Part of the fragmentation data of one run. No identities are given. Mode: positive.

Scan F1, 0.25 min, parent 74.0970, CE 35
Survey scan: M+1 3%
{74.097 <100%> 68.974 <2%> 62.880 <2%> 50.926 <2%>}

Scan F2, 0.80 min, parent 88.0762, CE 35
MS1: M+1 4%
{88.076 <100%> 70.066 <28%> 50.002 <1%>}

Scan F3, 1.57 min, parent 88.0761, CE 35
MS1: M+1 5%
{88.076 <100%> 77.025 <1%> 70.066 <27%> 63.987 <1%>}

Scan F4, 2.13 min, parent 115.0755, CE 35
{99.026 <5%> 95.918 <4%> 88.076 <6%> 70.066 <100%>}

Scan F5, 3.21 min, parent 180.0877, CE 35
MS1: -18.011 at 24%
{180.088 <100%> 144.419 <11%> 137.081 <9%> 91.237 <12%> 74.794 <9%> 74.635 <9%> 64.376 <9%>}

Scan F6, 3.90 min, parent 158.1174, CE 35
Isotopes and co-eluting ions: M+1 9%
{158.145 <1%> 158.118 <100%> 158.090 <1%>}

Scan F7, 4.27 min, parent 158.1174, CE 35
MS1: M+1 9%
{158.154 <1%> 158.118 <100%>}

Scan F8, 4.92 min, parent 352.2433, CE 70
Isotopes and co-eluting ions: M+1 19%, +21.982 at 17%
{118.086 <100%> 59.074 <5%> 58.066 <7%>}

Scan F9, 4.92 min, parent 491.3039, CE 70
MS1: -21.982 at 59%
{140.068 <100%> 114.089 <8%> 74.097 <31%>}

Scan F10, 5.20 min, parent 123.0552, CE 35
{123.055 <100%> 95.086 <18%> 81.070 <30%> 72.973 <14%>}

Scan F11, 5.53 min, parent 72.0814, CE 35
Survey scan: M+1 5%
{72.081 <100%> 57.058 <25%> 56.050 <2%>}

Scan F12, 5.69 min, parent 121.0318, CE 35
{95.086 <77%> 81.070 <100%> 80.050 <60%> 71.100 <36%> 68.056 <41%>}

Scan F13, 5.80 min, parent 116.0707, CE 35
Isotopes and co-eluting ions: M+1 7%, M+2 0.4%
{116.071 <28%> 70.066 <100%>}

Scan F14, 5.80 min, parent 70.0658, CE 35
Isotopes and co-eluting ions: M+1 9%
{70.066 <100%> 68.050 <2%>}

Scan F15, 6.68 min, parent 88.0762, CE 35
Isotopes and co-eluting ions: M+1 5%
{72.081 <100%> 70.066 <7%>}

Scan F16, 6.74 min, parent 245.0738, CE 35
{245.075 <100%> 184.091 <43%> 125.108 <42%> 86.061 <40%>}

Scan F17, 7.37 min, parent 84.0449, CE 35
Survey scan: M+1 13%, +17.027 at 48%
{84.045 <100%> 56.050 <5%>}

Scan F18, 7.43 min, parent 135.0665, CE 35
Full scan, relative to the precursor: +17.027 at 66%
{95.061 <62%> 91.236 <100%> 91.055 <97%> 76.519 <67%> 59.713 <54%>}

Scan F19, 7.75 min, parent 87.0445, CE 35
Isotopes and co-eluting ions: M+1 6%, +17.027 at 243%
{87.045 <100%> 70.038 <8%> 70.029 <1%> 69.034 <2%>}

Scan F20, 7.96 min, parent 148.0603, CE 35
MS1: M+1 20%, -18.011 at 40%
{148.061 <7%> 130.050 <26%> 102.055 <37%> 84.045 <100%>}

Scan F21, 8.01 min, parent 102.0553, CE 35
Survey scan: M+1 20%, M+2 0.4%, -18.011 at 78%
{102.055 <4%> 85.029 <4%> 84.045 <100%> 56.050 <5%>}

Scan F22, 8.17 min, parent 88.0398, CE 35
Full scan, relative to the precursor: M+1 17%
{72.081 <100%> 70.066 <8%>}

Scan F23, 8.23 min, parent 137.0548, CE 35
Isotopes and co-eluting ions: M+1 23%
{103.076 <30%> 99.707 <30%> 96.045 <100%> 87.354 <26%> 79.218 <27%> 79.213 <26%> 76.031 <45%> 71.152 <30%> 52.267 <25%>}

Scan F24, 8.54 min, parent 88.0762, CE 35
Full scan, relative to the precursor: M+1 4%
{72.081 <100%> 70.066 <5%>}

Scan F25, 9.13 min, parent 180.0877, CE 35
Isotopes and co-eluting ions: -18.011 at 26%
{180.088 <100%> 151.063 <23%> 138.882 <19%> 110.060 <33%>}

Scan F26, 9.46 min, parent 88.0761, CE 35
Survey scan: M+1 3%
{72.081 <100%> 70.066 <8%> 67.697 <3%> 62.917 <3%>}

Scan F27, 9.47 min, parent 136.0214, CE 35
{124.107 <75%> 96.045 <100%> 81.403 <75%> 55.514 <55%> 53.643 <73%>}

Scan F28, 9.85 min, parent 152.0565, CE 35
{126.092 <100%> 109.066 <43%> 67.977 <35%> 62.034 <40%> 59.074 <38%> 59.004 <32%> 50.917 <25%>}

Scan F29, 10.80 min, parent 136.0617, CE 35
{136.062 <100%> 68.013 <5%>}

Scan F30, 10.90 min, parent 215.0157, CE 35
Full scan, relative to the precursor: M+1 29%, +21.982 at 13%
{215.015 <100%> 125.006 <50%> 115.836 <48%> 91.095 <64%> 90.092 <74%>}

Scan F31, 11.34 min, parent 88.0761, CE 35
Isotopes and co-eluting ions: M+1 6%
{88.076 <100%> 72.999 <1%> 70.066 <22%> 66.016 <1%>}

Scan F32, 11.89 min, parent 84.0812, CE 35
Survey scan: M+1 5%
{84.081 <100%> 67.055 <2%> 56.050 <1%>}

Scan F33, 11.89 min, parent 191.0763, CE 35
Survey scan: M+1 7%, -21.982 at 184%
{191.077 <100%> 147.113 <1%> 130.086 <7%> 128.071 <1%> 84.081 <15%>}

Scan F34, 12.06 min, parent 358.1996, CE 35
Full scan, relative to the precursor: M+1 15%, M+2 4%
{212.095 <100%>}

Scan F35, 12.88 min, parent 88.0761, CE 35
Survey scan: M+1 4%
{88.076 <100%> 70.066 <24%>}

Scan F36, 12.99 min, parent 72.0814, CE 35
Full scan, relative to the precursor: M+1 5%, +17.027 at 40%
{72.081 <100%> 72.045 <1%>}

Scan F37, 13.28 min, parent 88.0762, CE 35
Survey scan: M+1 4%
{88.076 <100%> 74.274 <1%> 70.066 <24%> 59.745 <1%>}

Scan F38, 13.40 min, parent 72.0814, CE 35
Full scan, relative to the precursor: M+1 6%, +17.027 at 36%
{72.081 <100%> 72.045 <1%>}

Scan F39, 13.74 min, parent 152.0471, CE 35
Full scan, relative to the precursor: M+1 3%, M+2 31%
{152.047 <100%> 67.022 <5%> 59.074 <13%> 58.066 <20%>}

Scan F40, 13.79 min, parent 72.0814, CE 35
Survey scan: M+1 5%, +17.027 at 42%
{72.081 <100%> 72.045 <1%>}

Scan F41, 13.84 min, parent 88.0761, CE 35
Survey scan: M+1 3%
{88.076 <100%> 70.066 <25%>}

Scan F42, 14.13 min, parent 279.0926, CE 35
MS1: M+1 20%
{279.093 <100%> 219.057 <34%> 149.023 <15%> 56.936 <3%>}

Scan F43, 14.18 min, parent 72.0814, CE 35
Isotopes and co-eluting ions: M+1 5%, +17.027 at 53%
{72.081 <100%>}

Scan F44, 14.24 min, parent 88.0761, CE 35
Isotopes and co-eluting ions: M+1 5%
{88.076 <100%> 70.066 <27%>}

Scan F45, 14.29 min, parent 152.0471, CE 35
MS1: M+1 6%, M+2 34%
{152.047 <100%> 59.074 <16%> 58.066 <13%>}

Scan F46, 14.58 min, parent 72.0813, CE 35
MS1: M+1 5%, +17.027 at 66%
{72.081 <100%> 72.045 <1%>}

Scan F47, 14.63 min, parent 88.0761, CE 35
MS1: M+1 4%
{88.076 <100%> 75.960 <1%> 70.066 <28%> 58.008 <1%>}

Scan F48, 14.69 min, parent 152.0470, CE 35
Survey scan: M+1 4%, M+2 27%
{152.047 <100%> 101.956 <5%> 88.063 <5%> 59.074 <20%> 58.066 <18%>}

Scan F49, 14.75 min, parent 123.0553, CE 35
{123.055 <100%> 80.050 <11%>}

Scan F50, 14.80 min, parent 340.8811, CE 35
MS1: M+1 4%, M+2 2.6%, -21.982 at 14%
{128.954 <100%>}

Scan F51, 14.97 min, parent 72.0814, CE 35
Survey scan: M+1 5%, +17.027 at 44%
{72.081 <100%> 72.045 <1%>}

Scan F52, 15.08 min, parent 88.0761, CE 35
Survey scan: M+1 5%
{88.076 <100%> 82.087 <1%> 70.066 <26%>}

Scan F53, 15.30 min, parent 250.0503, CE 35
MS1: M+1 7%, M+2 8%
{250.053 <68%> 160.967 <100%> 146.852 <44%> 78.963 <44%>}

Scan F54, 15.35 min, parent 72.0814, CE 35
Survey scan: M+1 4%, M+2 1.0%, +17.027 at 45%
{72.081 <100%> 72.045 <1%>}

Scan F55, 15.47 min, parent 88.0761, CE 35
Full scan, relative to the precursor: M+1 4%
{88.076 <100%> 70.066 <24%> 64.997 <1%> 62.928 <1%> 59.076 <1%>}

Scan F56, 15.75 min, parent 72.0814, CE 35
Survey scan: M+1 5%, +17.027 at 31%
{72.081 <100%> 72.045 <1%>}

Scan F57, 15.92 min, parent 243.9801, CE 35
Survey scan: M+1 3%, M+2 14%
{148.997 <100%> 70.774 <84%> 58.653 <91%> 56.664 <95%> 54.014 <80%> 53.920 <85%> 53.800 <84%> 51.412 <82%>}

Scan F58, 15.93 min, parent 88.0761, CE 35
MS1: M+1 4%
{88.076 <100%> 86.095 <1%> 70.066 <25%> 57.956 <1%> 50.958 <1%>}

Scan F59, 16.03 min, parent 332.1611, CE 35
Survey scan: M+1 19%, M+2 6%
{317.164 <96%> 240.386 <100%> 229.186 <95%> 142.336 <85%> 130.338 <98%> 94.592 <92%>}

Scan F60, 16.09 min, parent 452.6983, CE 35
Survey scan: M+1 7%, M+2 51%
{204.715 <4%> 176.875 <100%> 91.238 <4%> 82.722 <3%> 71.676 <3%>}

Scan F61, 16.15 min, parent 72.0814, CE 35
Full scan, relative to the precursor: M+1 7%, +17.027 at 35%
{72.081 <100%> 70.066 <1%>}

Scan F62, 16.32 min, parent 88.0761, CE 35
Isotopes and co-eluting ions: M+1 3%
{88.076 <100%> 75.819 <1%> 72.238 <1%> 70.066 <26%>}

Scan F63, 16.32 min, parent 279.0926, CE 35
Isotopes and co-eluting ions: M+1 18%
{279.093 <100%> 219.057 <32%> 209.955 <3%> 149.023 <10%>}

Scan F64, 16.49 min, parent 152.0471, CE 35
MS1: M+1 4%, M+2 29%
{152.047 <100%> 96.963 <7%> 69.040 <5%> 59.074 <21%> 58.066 <17%>}

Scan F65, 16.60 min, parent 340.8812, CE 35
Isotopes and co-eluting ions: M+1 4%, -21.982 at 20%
{128.954 <100%>}

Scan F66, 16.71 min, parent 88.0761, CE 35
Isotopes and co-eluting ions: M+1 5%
{88.076 <100%> 70.066 <24%>}

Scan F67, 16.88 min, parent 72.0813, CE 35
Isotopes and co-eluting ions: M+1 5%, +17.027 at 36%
{72.081 <100%> 70.066 <1%> 62.066 <1%> 57.058 <1%>}

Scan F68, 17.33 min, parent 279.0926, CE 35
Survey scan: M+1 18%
{279.093 <100%> 219.057 <33%> 149.024 <17%> 72.998 <4%> 71.890 <4%>}

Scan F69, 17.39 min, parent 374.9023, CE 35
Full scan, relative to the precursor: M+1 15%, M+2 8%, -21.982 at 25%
{246.846 <100%> 198.023 <77%> 132.329 <69%> 121.466 <79%> 91.238 <89%> 74.059 <67%> 59.139 <65%>}

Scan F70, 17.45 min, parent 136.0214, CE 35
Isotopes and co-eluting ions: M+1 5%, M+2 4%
{136.021 <100%> 62.885 <3%>}

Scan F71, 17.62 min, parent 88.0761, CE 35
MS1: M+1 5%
{88.076 <100%> 70.066 <22%> 61.984 <1%>}

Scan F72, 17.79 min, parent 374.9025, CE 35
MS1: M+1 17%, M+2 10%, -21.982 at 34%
{243.457 <87%> 162.607 <85%> 120.223 <100%> 104.529 <69%> 91.234 <93%> 70.320 <85%> 65.745 <73%>}

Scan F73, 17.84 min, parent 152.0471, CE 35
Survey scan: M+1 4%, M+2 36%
{152.047 <100%> 146.259 <5%> 134.596 <5%> 98.291 <5%> 77.567 <4%> 73.190 <4%> 59.074 <14%> 58.066 <11%> 54.275 <4%>}

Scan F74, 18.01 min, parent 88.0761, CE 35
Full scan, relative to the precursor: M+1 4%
{88.076 <100%> 75.896 <1%> 70.066 <24%>}

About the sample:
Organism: Mus musculus
MS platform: Thermo Q Exactive Orbitrap
Preparation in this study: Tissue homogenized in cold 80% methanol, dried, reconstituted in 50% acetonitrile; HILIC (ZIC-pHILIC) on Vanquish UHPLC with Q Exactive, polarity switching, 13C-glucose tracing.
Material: placenta
Genotype: wild type
Method: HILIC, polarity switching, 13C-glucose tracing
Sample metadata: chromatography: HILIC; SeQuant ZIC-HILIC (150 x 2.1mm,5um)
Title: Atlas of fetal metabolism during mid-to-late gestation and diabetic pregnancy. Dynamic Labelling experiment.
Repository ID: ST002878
